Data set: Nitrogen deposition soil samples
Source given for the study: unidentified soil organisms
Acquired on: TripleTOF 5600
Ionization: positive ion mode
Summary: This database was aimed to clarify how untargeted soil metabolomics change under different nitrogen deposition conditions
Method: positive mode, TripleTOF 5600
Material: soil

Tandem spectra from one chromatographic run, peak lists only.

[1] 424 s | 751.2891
mz,intensity
69.0344,18
155.0692,37
241.1037,10
297.0725,10
367.1160,17
381.1387,5
383.0880,5
401.1181,10
453.1788,12
469.1375,12
469.1576,8
487.1482,17
625.2407,12
695.2200,38
708.2754,6
719.2563,19
749.3421,16
751.2924,100

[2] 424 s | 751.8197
mz,intensity
69.0345,43
155.0687,34
241.1021,20
277.2216,5
281.0871,10
297.0702,13
327.1384,10
367.1458,11
385.1606,7
453.1638,40
487.1320,12
539.2145,33
557.2152,13
625.2523,15
711.2863,9
729.2914,15
735.4915,10
751.8197,100

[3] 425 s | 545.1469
mz,intensity
137.0636,2
161.0553,2
189.1678,6
291.1100,5
292.1051,15
323.1259,12
324.1253,5
489.1620,13
517.1429,10
528.1395,24
545.1418,100

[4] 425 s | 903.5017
mz,intensity
394.2079,8
448.2521,17
465.2787,5
606.4332,6
694.3516,4
787.3970,9
787.4252,10
858.4453,5
886.4670,100
886.5051,29

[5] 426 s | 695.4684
mz,intensity
170.0094,18
318.2066,15
320.2609,18
333.1848,17
334.2010,72
352.1781,75
354.1898,18
380.1917,20
381.2070,20
397.1982,57
397.3380,17
398.1980,97
398.2710,18
399.2452,27
400.1791,16
400.2445,32
649.4550,100
695.4609,62

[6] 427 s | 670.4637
mz,intensity
137.1353,4
163.0800,5
175.1423,7
179.1836,6
245.2282,10
263.2359,21
280.2614,100
296.2532,8
319.2546,6
320.2533,36
321.2590,6
372.1855,5
373.1831,5
373.2038,11
375.2464,7
652.4742,11
670.4575,4

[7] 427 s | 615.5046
mz,intensity
318.2383,100
319.2422,36
320.2527,12

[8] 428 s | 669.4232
mz,intensity
137.0932,11
153.1222,11
279.1354,8
279.2314,20
280.2357,13
280.2631,14
296.2577,100
297.2610,80
318.2401,17
334.2008,27
335.2137,11
354.1783,9
354.1979,18
372.1993,61
372.3219,9
609.2809,15
631.4326,15
633.4793,21

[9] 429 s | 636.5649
mz,intensity
123.1167,6
153.1290,11
261.2195,9
279.2325,45
279.2558,4
296.2569,100
341.3143,13
341.3356,7

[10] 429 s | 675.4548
mz,intensity
296.2544,30
319.2466,10
334.1866,10
334.2094,43
378.2596,7
380.2069,100
629.4401,76
629.4757,19
675.4570,72

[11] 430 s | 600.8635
mz,intensity
84.0823,3
86.0992,3
167.1167,5
308.1980,5
318.2386,5
329.6927,2
421.2661,4
474.2578,2
527.3351,4
565.3450,2
574.8715,5
578.8438,6
578.8753,3
579.3678,4
583.8771,11
586.8815,4
591.8654,8
600.8663,100

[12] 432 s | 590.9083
mz,intensity
168.1354,5
187.1454,4
233.2265,5
243.2125,6
261.2196,15
278.2475,14
279.2307,55
296.2248,4
296.2568,100
308.1958,10
421.2768,8
573.3948,4

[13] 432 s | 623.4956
mz,intensity
95.0849,8
119.0844,6
216.1290,6
219.2058,9
243.2099,6
261.2217,13
278.2335,10
278.2507,20
279.2286,60
280.2657,20
281.2845,7
296.2545,100
318.2448,7
328.2166,14
426.3377,12
577.3611,14
594.3536,10
605.3732,15

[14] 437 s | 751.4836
mz,intensity
279.2422,4
295.3216,5
296.2563,100
439.2095,11
456.2484,4

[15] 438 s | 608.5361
mz,intensity
233.2267,10
279.2308,19
296.2592,100

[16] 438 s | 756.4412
mz,intensity
275.1777,9
279.2272,7
296.2495,7
296.2597,7
318.2380,100
443.3685,6
662.4101,11
756.4368,43

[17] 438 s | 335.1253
mz,intensity
45.0394,8
55.0547,7
79.0529,6
81.0731,8
95.0871,11
335.1205,100

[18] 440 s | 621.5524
mz,intensity
95.0870,5
233.2262,12
243.2132,5
261.2285,17
279.2073,5
279.2363,16
296.2572,100
307.2591,12
308.2939,23
320.2586,7
324.2806,15

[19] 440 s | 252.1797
mz,intensity
45.0386,26
73.0303,100
83.0851,11
89.0620,27
150.0555,5
151.0989,5
207.1617,18
210.0754,12

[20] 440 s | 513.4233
mz,intensity
81.0739,28
93.0678,30
95.0840,65
100.1143,20
121.0993,52
135.1224,9
147.1217,57
170.1524,41
182.1530,32
183.1332,53
200.1633,100
212.1502,46
263.2344,26
279.2203,26
495.4417,70

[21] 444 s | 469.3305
mz,intensity
109.0974,5
212.0566,23
280.2597,35
298.2703,59
451.3178,100
469.3328,23

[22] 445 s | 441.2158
mz,intensity
121.0641,25
133.0653,12
151.0418,21
151.0733,48
152.0768,29
177.0532,11
203.1035,18
204.1115,15
205.1173,30
206.1257,15
221.0677,11
233.0789,28
234.0853,37
235.0882,25
297.0767,11
384.1546,31
385.1483,100
441.2117,33

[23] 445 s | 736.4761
mz,intensity
83.0850,5
109.0996,7
151.0739,8
184.1684,22
198.1862,7
200.1595,8
203.1086,10
233.0805,13
245.2241,10
263.2382,24
280.2637,84
281.2497,24
298.2169,6
298.2737,100
383.1506,62
439.2039,91
440.2183,9
461.1837,13

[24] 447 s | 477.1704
mz,intensity
80.0489,4
91.0584,8
95.0917,16
119.0816,9
137.0617,5
320.2520,37
424.3201,34
459.3768,36
477.1676,100

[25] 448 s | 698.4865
mz,intensity
163.1402,4
167.1433,6
233.2281,15
261.2124,13
273.2552,5
296.2564,100
308.2881,53
308.3069,9
326.2944,9
402.2838,13
403.2490,10
472.2473,14

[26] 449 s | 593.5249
mz,intensity
107.0841,6
127.1095,6
135.1192,4
149.0966,5
149.1321,9
167.1095,5
193.1588,5
233.2290,9
245.2168,6
261.2274,14
263.2389,13
270.2492,6
279.2294,16
280.2675,12
296.2571,100
298.2733,10

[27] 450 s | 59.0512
mz,intensity
42.0126,14
43.0194,100
44.0276,5
53.0066,5
59.0516,11

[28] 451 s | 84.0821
mz,intensity
41.0412,26
42.0372,100
43.0571,15
57.9358,10

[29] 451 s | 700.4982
mz,intensity
81.0681,5
95.0902,14
109.0980,8
133.1071,12
137.1311,7
141.1253,17
151.1457,7
155.1086,24
172.1313,10
185.0864,8
245.2250,12
259.1467,17
263.2341,53
280.2631,55
281.2310,10
281.2443,34
298.2780,100
309.2978,7

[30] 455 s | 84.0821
mz,intensity
41.0410,38
42.0370,100
43.0563,9
57.9356,5
